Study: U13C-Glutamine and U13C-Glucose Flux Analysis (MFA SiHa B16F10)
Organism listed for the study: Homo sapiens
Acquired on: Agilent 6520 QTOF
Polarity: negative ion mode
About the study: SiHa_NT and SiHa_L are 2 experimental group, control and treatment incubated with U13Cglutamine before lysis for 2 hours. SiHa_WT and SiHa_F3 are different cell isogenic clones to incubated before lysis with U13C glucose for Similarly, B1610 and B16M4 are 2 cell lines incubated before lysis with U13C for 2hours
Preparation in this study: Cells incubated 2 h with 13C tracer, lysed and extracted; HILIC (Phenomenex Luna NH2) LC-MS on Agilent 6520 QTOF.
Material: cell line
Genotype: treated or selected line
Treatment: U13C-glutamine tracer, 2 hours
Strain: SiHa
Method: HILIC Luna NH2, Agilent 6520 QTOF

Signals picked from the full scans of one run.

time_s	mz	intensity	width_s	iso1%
981	314.971	6.7e3	24	-
981	603.006	5.5e3	19	-
982	565.051	7.7e4	19	19
982	172.966	5.9e4	23	-
982	425.085	2.4e4	18	-
982	207.074	7.3e3	10	-
982	522.045	3.9e3	18	-
982	568.061	3.3e3	19	-
983	334.870	3.4e3	4	-
984	447.065	4.1e3	19	23
985	174.957	6.0e3	8	-
985	248.975	4.7e3	47	-
985	303.037	4.3e3	6	-
986	263.009	9.0e3	9	-
987	265.084	3.3e3	10	-
988	252.916	9.6e3	12	-
989	334.865	4.6e3	14	-
989	404.045	3.3e3	13	-
990	216.983	6.4e3	15	-
990	96.965	3.9e3	13	-
990	348.905	3.5e3	11	18
990	265.080	3.3e3	6	-
991	259.023	9.8e3	22	12
991	289.039	3.6e3	18	-
991	188.963	3.3e3	13	-
992	288.951	9.1e3	12	-
992	274.893	6.2e3	19	-
992	366.928	4.7e3	12	23
993	266.942	3.7e3	15	-
994	338.064	3.3e3	18	-
995	354.046	5.9e3	24	18
999	323.030	3.7e3	16	-
1000	116.964	5.2e3	186	-
1003	346.057	6.3e3	21	20
1007	194.939	6.2e3	20	-
1011	240.871	3.5e3	17	-
1013	112.939	6.6e3	18	-
1016	286.913	4.8e3	29	-
1020	194.936	5.8e3	7	-
1021	208.936	3.5e3	95	-
